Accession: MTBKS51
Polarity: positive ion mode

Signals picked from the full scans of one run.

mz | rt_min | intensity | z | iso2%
442.344 | 16.67 | 4.9e1 | - | -
513.501 | 16.67 | 4.9e1 | - | -
593.558 | 16.68 | 1.3e2 | - | -
557.442 | 16.68 | 1.1e2 | - | -
585.473 | 16.68 | 1.0e2 | - | -
698.594 | 16.68 | 7.7e1 | - | -
556.555 | 16.68 | 5.5e1 | - | -
402.284 | 16.68 | 5.3e1 | - | -
689.641 | 16.68 | 5.3e1 | - | -
710.603 | 16.68 | 5.0e1 | - | -
291.248 | 16.68 | 4.9e1 | - | -
543.431 | 16.68 | 1.0e2 | - | -
517.433 | 16.68 | 7.8e1 | - | -
599.492 | 16.68 | 6.7e1 | - | -
367.303 | 16.68 | 6.4e1 | - | -
661.612 | 16.68 | 6.2e1 | - | -
720.677 | 16.68 | 5.1e1 | - | -
466.417 | 16.69 | 1.0e2 | - | -
697.586 | 16.69 | 6.1e1 | - | -
407.325 | 16.69 | 5.4e1 | - | -
514.508 | 16.69 | 4.8e1 | - | -
621.405 | 16.69 | 4.6e1 | - | -
513.400 | 16.70 | 9.7e1 | - | -
533.460 | 16.70 | 9.5e1 | - | -
744.550 | 16.70 | 8.7e1 | - | -
457.342 | 16.70 | 5.7e1 | - | -
644.573 | 16.71 | 1.2e2 | - | -
493.428 | 16.71 | 1.1e2 | - | -
473.354 | 16.71 | 9.2e1 | - | -
514.417 | 16.71 | 7.0e1 | - | -
313.229 | 16.71 | 6.2e1 | - | -
706.685 | 16.71 | 4.7e1 | - | -
632.585 | 16.72 | 1.6e2 | - | -
540.524 | 16.72 | 1.3e2 | - | -
589.508 | 16.72 | 1.1e2 | - | -
478.420 | 16.72 | 1.0e2 | - | -
597.490 | 16.72 | 7.1e1 | - | -
422.347 | 16.72 | 6.9e1 | - | -
607.567 | 16.73 | 1.6e2 | - | -
593.549 | 16.73 | 1.5e2 | - | -
650.628 | 16.73 | 1.3e2 | - | -
565.527 | 16.73 | 1.3e2 | - | -
605.551 | 16.73 | 1.3e2 | - | -
610.603 | 16.73 | 1.2e2 | - | -
623.609 | 16.73 | 7.7e1 | - | -
439.380 | 16.73 | 7.6e1 | - | -
643.549 | 16.73 | 7.6e1 | - | -
448.370 | 16.73 | 6.4e1 | - | -
689.501 | 16.73 | 5.6e1 | - | -
679.435 | 16.73 | 5.0e1 | - | -
680.679 | 16.73 | 4.8e1 | - | -
467.418 | 16.74 | 9.1e1 | - | -
616.444 | 16.74 | 8.5e1 | - | -
367.297 | 16.74 | 6.0e1 | - | -
738.585 | 16.74 | 5.3e1 | - | -
574.510 | 16.74 | 1.5e2 | - | -
492.435 | 16.74 | 1.2e2 | - | -
547.473 | 16.74 | 1.2e2 | - | -
437.364 | 16.74 | 8.9e1 | - | -
627.515 | 16.74 | 8.8e1 | - | -
654.574 | 16.74 | 8.7e1 | - | -
570.578 | 16.74 | 5.1e1 | - | -
568.559 | 16.75 | 1.7e2 | - | -
454.369 | 16.75 | 1.5e2 | - | -
642.554 | 16.75 | 1.4e2 | - | -
670.565 | 16.75 | 1.2e2 | - | -
465.394 | 16.75 | 9.5e1 | - | -
685.560 | 16.75 | 8.9e1 | - | -
453.404 | 16.75 | 7.4e1 | - | -
489.318 | 16.75 | 6.4e1 | - | -
619.441 | 16.75 | 5.5e1 | - | -
551.501 | 16.76 | 1.3e2 | - | -
559.461 | 16.76 | 1.0e2 | - | -
273.163 | 16.76 | 9.1e1 | - | -
553.534 | 16.76 | 8.2e1 | - | -
525.413 | 16.76 | 7.7e1 | - | -
411.352 | 16.76 | 7.1e1 | - | -
555.427 | 16.76 | 6.1e1 | - | -
565.521 | 16.77 | 1.4e2 | - | -
646.605 | 16.77 | 1.3e2 | - | -
466.413 | 16.77 | 1.2e2 | - | -
567.545 | 16.77 | 1.2e2 | - | -
557.438 | 16.77 | 1.1e2 | - | -
447.343 | 16.77 | 9.9e1 | - | -
631.550 | 16.77 | 9.5e1 | - | -
585.487 | 16.77 | 9.1e1 | - | -
439.384 | 16.77 | 8.6e1 | - | -
652.643 | 16.77 | 8.2e1 | - | -
502.410 | 16.77 | 7.6e1 | - | -
354.283 | 16.77 | 5.8e1 | - | -
676.637 | 16.78 | 1.2e2 | - | -
642.570 | 16.78 | 1.0e2 | - | -
451.383 | 16.78 | 9.8e1 | - | -
394.327 | 16.78 | 8.6e1 | - | -
497.458 | 16.78 | 7.9e1 | - | -
474.379 | 16.78 | 7.9e1 | - | -
790.570 | 16.78 | 6.5e1 | - | -
747.537 | 16.78 | 5.8e1 | - | -
556.440 | 16.79 | 1.5e2 | - | -
540.532 | 16.79 | 1.3e2 | - | -
684.570 | 16.79 | 1.3e2 | - | -
549.494 | 16.79 | 1.2e2 | - | -
690.657 | 16.79 | 8.8e1 | - | -
415.292 | 16.79 | 8.1e1 | - | -
595.479 | 16.79 | 7.3e1 | - | -
486.383 | 16.79 | 6.6e1 | - | -
700.552 | 16.79 | 1.3e2 | 1 | -
493.419 | 16.79 | 1.2e2 | - | -
503.402 | 16.79 | 1.0e2 | - | -
616.450 | 16.79 | 1.0e2 | - | -
436.372 | 16.79 | 9.5e1 | - | -
677.619 | 16.79 | 7.4e1 | - | -
489.329 | 16.79 | 6.8e1 | - | -
637.627 | 16.79 | 6.5e1 | - | -
433.335 | 16.79 | 4.8e1 | - | -
396.327 | 16.80 | 1.5e2 | - | -
481.418 | 16.80 | 1.2e2 | - | -
686.596 | 16.80 | 1.1e2 | - | -
674.623 | 16.80 | 1.1e2 | 1 | -
575.508 | 16.80 | 1.0e2 | - | -
617.453 | 16.80 | 7.7e1 | - | -
501.397 | 16.80 | 7.7e1 | - | -
408.348 | 16.80 | 7.4e1 | - | -
716.533 | 16.80 | 6.5e1 | - | -
789.582 | 16.80 | 5.6e1 | - | -
659.605 | 16.80 | 5.5e1 | - | -
434.361 | 16.80 | 5.2e1 | - | -
593.557 | 16.81 | 1.4e2 | - | -
700.539 | 16.81 | 1.4e2 | - | -
379.295 | 16.81 | 1.2e2 | - | -
479.410 | 16.81 | 1.1e2 | - | -
449.364 | 16.81 | 1.0e2 | - | -
567.552 | 16.81 | 1.0e2 | - | -
617.552 | 16.81 | 9.5e1 | - | -
527.424 | 16.81 | 9.4e1 | - | -
540.423 | 16.81 | 8.2e1 | - | -
655.534 | 16.81 | 8.0e1 | - | -
669.529 | 16.81 | 7.3e1 | - | -
666.657 | 16.81 | 6.8e1 | - | -
788.584 | 16.81 | 6.6e1 | - | -
660.475 | 16.81 | 6.5e1 | - | -
541.535 | 16.81 | 5.4e1 | - | -
355.287 | 16.81 | 5.2e1 | - | -
532.461 | 16.82 | 1.4e2 | - | -
424.357 | 16.82 | 1.3e2 | - | -
581.556 | 16.82 | 1.3e2 | - | -
613.501 | 16.82 | 1.2e2 | - | -
561.485 | 16.82 | 1.0e2 | - | -
852.221 | 16.82 | 9.2e1 | 1 | -
744.565 | 16.82 | 9.2e1 | - | -
541.428 | 16.82 | 8.4e1 | - | -
555.551 | 16.82 | 6.5e1 | - | -
454.361 | 16.83 | 1.5e2 | - | -
610.592 | 16.83 | 1.3e2 | - | -
728.582 | 16.83 | 1.1e2 | - | -
746.540 | 16.83 | 1.0e2 | - | -
489.398 | 16.83 | 9.1e1 | - | -
671.558 | 16.83 | 9.1e1 | - | -
569.460 | 16.83 | 9.0e1 | - | -
703.517 | 16.83 | 7.8e1 | - | -
686.629 | 16.83 | 7.7e1 | - | -
426.377 | 16.83 | 7.2e1 | - | -
688.500 | 16.83 | 5.8e1 | - | -
725.572 | 16.83 | 5.4e1 | - | -
679.426 | 16.83 | 4.7e1 | - | -
480.431 | 16.84 | 1.5e2 | - | -
624.610 | 16.84 | 1.2e2 | - | -
644.584 | 16.84 | 1.2e2 | - | -
547.472 | 16.84 | 1.2e2 | - | -
487.374 | 16.84 | 1.1e2 | - | -
654.559 | 16.84 | 1.1e2 | - | -
498.486 | 16.84 | 1.0e2 | - | -
585.482 | 16.84 | 9.7e1 | - | -
851.214 | 16.84 | 8.1e1 | - | -
556.559 | 16.84 | 7.3e1 | - | -
705.512 | 16.84 | 6.1e1 | - | -
456.434 | 16.84 | 5.5e1 | - | -
630.452 | 16.84 | 5.5e1 | - | -
472.368 | 16.84 | 5.3e1 | - | -
570.576 | 16.84 | 5.0e1 | - | -
492.435 | 16.85 | 1.3e2 | - | -
568.456 | 16.85 | 1.2e2 | - | -
553.522 | 16.85 | 1.1e2 | - | -
650.632 | 16.85 | 1.1e2 | - | -
500.392 | 16.85 | 6.6e1 | - | -
727.607 | 16.85 | 6.0e1 | - | -
383.318 | 16.85 | 4.8e1 | - | -
565.529 | 16.85 | 1.4e2 | - | -
629.530 | 16.85 | 1.1e2 | - | -
557.444 | 16.85 | 1.1e2 | - | -
584.490 | 16.85 | 1.0e2 | - | -
539.516 | 16.85 | 1.0e2 | - | -
712.599 | 16.85 | 9.3e1 | - | -
515.403 | 16.85 | 9.2e1 | - | -
726.615 | 16.85 | 8.0e1 | - | -
550.168 | 16.85 | 7.5e1 | - | -
569.564 | 16.85 | 6.9e1 | - | -
710.617 | 16.85 | 6.5e1 | - | -
702.519 | 16.86 | 1.1e2 | - | -
649.592 | 16.86 | 1.1e2 | - | -
627.509 | 16.86 | 9.7e1 | - | -
439.377 | 16.86 | 8.3e1 | - | -
540.143 | 16.86 | 7.5e1 | - | -
429.303 | 16.86 | 7.3e1 | - | -
597.591 | 16.86 | 7.1e1 | - | -
381.316 | 16.86 | 6.7e1 | - | -
661.619 | 16.86 | 6.6e1 | - | -
519.123 | 16.86 | 4.9e1 | - | -
406.325 | 16.86 | 4.8e1 | - | -
650.623 | 16.87 | 1.5e2 | - | -
648.611 | 16.87 | 1.4e2 | - | -
605.557 | 16.87 | 1.3e2 | - | -
491.407 | 16.87 | 1.2e2 | - | -
657.544 | 16.87 | 1.1e2 | - | -
585.472 | 16.87 | 1.1e2 | - | -
487.363 | 16.87 | 1.0e2 | - | -
658.612 | 16.87 | 9.0e1 | - | -
474.380 | 16.87 | 7.4e1 | - | -
484.477 | 16.87 | 6.6e1 | - | -
542.551 | 16.87 | 5.6e1 | - | -
493.427 | 16.88 | 1.2e2 | - | -
509.468 | 16.88 | 1.0e2 | - | -
513.398 | 16.88 | 8.1e1 | - | -
488.398 | 16.88 | 7.4e1 | - | -
397.328 | 16.88 | 7.0e1 | - | -
446.335 | 16.88 | 6.9e1 | - | -
471.352 | 16.88 | 5.6e1 | - | -
102.092 | 16.88 | 5.1e1 | - | -
559.467 | 16.89 | 1.0e2 | - | -
699.570 | 16.89 | 8.8e1 | - | -
453.396 | 16.89 | 8.6e1 | - | -
596.480 | 16.89 | 8.1e1 | - | -
682.590 | 16.89 | 7.2e1 | - | -
713.603 | 16.89 | 6.2e1 | - | -
533.361 | 16.89 | 6.0e1 | - | -
395.326 | 16.89 | 5.8e1 | - | -
377.299 | 16.89 | 5.3e1 | - | -
417.310 | 16.89 | 5.2e1 | - | -
354.276 | 16.89 | 4.9e1 | - | -
636.613 | 16.90 | 1.6e2 | - | -
633.586 | 16.90 | 1.1e2 | - | -
465.392 | 16.90 | 1.0e2 | - | -
447.343 | 16.90 | 9.2e1 | - | -
655.550 | 16.90 | 9.0e1 | - | -
421.339 | 16.90 | 6.3e1 | - | -
651.635 | 16.90 | 6.3e1 | - | -
369.308 | 16.90 | 5.9e1 | - | -
521.464 | 16.90 | 1.3e2 | - | -
492.429 | 16.90 | 1.3e2 | - | -
598.504 | 16.90 | 1.2e2 | - | -
525.497 | 16.90 | 1.2e2 | - | -
473.353 | 16.90 | 1.1e2 | - | -
426.388 | 16.90 | 5.4e1 | - | -
600.496 | 16.91 | 1.6e2 | - | -
593.553 | 16.91 | 1.6e2 | - | -
596.589 | 16.91 | 1.5e2 | - | -
554.536 | 16.91 | 1.5e2 | - | -
591.535 | 16.91 | 1.4e2 | - | -
543.426 | 16.91 | 1.1e2 | - | -
635.594 | 16.91 | 1.1e2 | - | -
469.413 | 16.91 | 9.2e1 | - | -
449.370 | 16.91 | 8.8e1 | - | -
514.421 | 16.91 | 7.7e1 | - | -
217.103 | 16.91 | 6.7e1 | - | -
679.661 | 16.91 | 5.0e1 | - | -
480.424 | 16.92 | 1.4e2 | - | -
642.549 | 16.92 | 1.3e2 | - | -
558.477 | 16.92 | 1.2e2 | - | -
626.534 | 16.92 | 1.2e2 | - | -
603.535 | 16.92 | 1.2e2 | - | -
610.603 | 16.92 | 1.1e2 | - | -
569.453 | 16.92 | 9.0e1 | - | -
617.553 | 16.92 | 8.8e1 | - | -
425.365 | 16.92 | 7.8e1 | - | -
497.457 | 16.92 | 7.6e1 | - | -
422.359 | 16.92 | 7.3e1 | - | -
747.549 | 16.92 | 6.5e1 | - | -
742.577 | 16.92 | 5.6e1 | - | -
644.472 | 16.92 | 5.4e1 | - | -
479.412 | 16.93 | 9.7e1 | - | -
674.626 | 16.93 | 9.5e1 | - | -
569.564 | 16.93 | 6.5e1 | - | -
666.668 | 16.93 | 6.5e1 | - | -
313.228 | 16.93 | 6.5e1 | - | -
788.590 | 16.93 | 5.4e1 | - | -
458.359 | 16.93 | 5.0e1 | - | -
434.354 | 16.93 | 4.6e1 | - | -
670.576 | 16.94 | 1.2e2 | - | -
533.453 | 16.94 | 1.1e2 | - | -
380.315 | 16.94 | 8.5e1 | - | -
102.089 | 16.94 | 6.9e1 | - | -
811.425 | 16.94 | 4.7e1 | - | -
551.510 | 16.95 | 1.4e2 | - | -
526.509 | 16.95 | 1.4e2 | - | -
610.160 | 16.95 | 1.3e2 | - | -
789.445 | 16.95 | 1.2e2 | - | -
577.524 | 16.95 | 1.1e2 | - | -
415.290 | 16.95 | 9.1e1 | - | -
443.326 | 16.95 | 9.0e1 | 1 | -
421.341 | 16.95 | 5.3e1 | - | -
512.400 | 16.95 | 1.4e2 | - | -
785.433 | 16.95 | 1.4e2 | 1 | -
834.552 | 16.95 | 1.2e2 | - | -
703.385 | 16.95 | 1.1e2 | - | -
720.395 | 16.95 | 9.9e1 | - | -
760.419 | 16.95 | 8.6e1 | - | -
692.412 | 16.95 | 5.9e1 | - | -
419.319 | 16.95 | 5.9e1 | - | -
761.191 | 16.95 | 4.9e1 | - | -
513.500 | 16.95 | 4.8e1 | - | -
743.410 | 16.96 | 1.5e2 | - | -
423.347 | 16.96 | 8.6e1 | - | -
704.656 | 16.96 | 7.2e1 | - | -
486.383 | 16.96 | 7.2e1 | - | -
541.532 | 16.96 | 5.7e1 | - | -
793.528 | 16.96 | 5.0e1 | - | -
573.454 | 16.97 | 1.6e2 | - | -
684.579 | 16.97 | 1.4e2 | - | -
595.568 | 16.97 | 1.3e2 | - | -
1084.799 | 16.97 | 1.2e2 | 1 | -
702.509 | 16.97 | 1.2e2 | - | -
584.486 | 16.97 | 1.1e2 | - | -
465.400 | 16.97 | 1.0e2 | - | -
629.519 | 16.97 | 1.0e2 | - | -
726.608 | 16.97 | 9.6e1 | - | -
744.557 | 16.97 | 6.1e1 | - | -
745.566 | 16.97 | 5.9e1 | - | -
718.682 | 16.97 | 5.5e1 | - | -
434.360 | 16.97 | 5.2e1 | - | -
420.347 | 16.97 | 5.1e1 | - | -
595.486 | 16.98 | 9.2e1 | - | -
583.573 | 16.98 | 8.6e1 | - | -
701.548 | 16.98 | 7.4e1 | - | -
702.189 | 16.99 | 1.3e2 | - | -
664.636 | 16.99 | 1.2e2 | - | -
600.520 | 16.99 | 1.2e2 | - | -
441.360 | 16.99 | 1.1e2 | - | -
703.188 | 16.99 | 9.9e1 | 1 | -
671.568 | 16.99 | 9.2e1 | - | -
583.463 | 16.99 | 8.1e1 | - | -
415.299 | 16.99 | 7.7e1 | - | -
650.509 | 16.99 | 7.1e1 | - | -
451.381 | 17.00 | 9.2e1 | - | -
250.174 | 17.00 | 7.8e1 | - | -
558.478 | 17.01 | 1.3e2 | - | -
352.311 | 17.01 | 8.8e1 | - | -
673.618 | 17.01 | 7.9e1 | - | -
433.338 | 17.01 | 5.8e1 | - | -
242.208 | 17.01 | 5.0e1 | - | -
303.299 | 17.01 | 4.7e1 | - | -
649.625 | 17.01 | 1.5e2 | - | -
384.339 | 17.01 | 1.4e2 | - | -
226.178 | 17.01 | 1.2e2 | - | -
366.316 | 17.01 | 1.1e2 | - | -
339.505 | 17.01 | 8.2e1 | - | -
266.167 | 17.01 | 7.9e1 | - | -
354.328 | 17.01 | 7.8e1 | - | -
733.528 | 17.01 | 6.3e1 | - | -
417.304 | 17.01 | 5.7e1 | - | -
173.132 | 17.01 | 5.5e1 | - | -
624.606 | 17.02 | 1.6e2 | - | -
585.470 | 17.02 | 1.5e2 | - | -
226.176 | 17.02 | 1.5e2 | - | -
531.418 | 17.02 | 1.4e2 | - | -
599.493 | 17.02 | 1.2e2 | - | -
657.534 | 17.02 | 1.1e2 | - | -
555.428 | 17.02 | 1.0e2 | - | -
407.327 | 17.02 | 9.9e1 | - | -
193.156 | 17.02 | 9.8e1 | - | -
685.577 | 17.02 | 9.4e1 | - | -
211.168 | 17.02 | 7.9e1 | - | -
209.155 | 17.02 | 7.6e1 | - | -
403.292 | 17.02 | 7.4e1 | - | -
339.879 | 17.02 | 6.3e1 | - | -
339.648 | 17.02 | 5.4e1 | - | -
617.561 | 17.03 | 8.6e1 | - | -
439.382 | 17.03 | 8.3e1 | - | -
672.494 | 17.03 | 6.5e1 | - | -
556.441 | 17.04 | 1.6e2 | - | -
650.630 | 17.04 | 1.5e2 | - | -
485.378 | 17.04 | 1.4e2 | - | -
527.416 | 17.04 | 1.4e2 | - | -
609.584 | 17.04 | 1.3e2 | - | -
491.415 | 17.04 | 1.1e2 | - | -
712.608 | 17.04 | 1.1e2 | - | -
689.522 | 17.04 | 8.3e1 | - | -
704.527 | 17.04 | 6.3e1 | - | -
539.412 | 17.04 | 6.1e1 | - | -
575.405 | 17.04 | 6.0e1 | - | -
497.375 | 17.04 | 5.9e1 | - | -
558.469 | 17.05 | 1.5e2 | - | -
698.587 | 17.05 | 1.4e2 | - | -
635.588 | 17.05 | 1.4e2 | - | -
533.460 | 17.05 | 1.2e2 | - | -
641.522 | 17.05 | 9.4e1 | - | -
726.621 | 17.05 | 8.9e1 | - | -
381.313 | 17.05 | 8.0e1 | - | -
725.600 | 17.05 | 6.3e1 | - | -
644.457 | 17.05 | 6.1e1 | - | -
499.488 | 17.05 | 4.8e1 | - | -
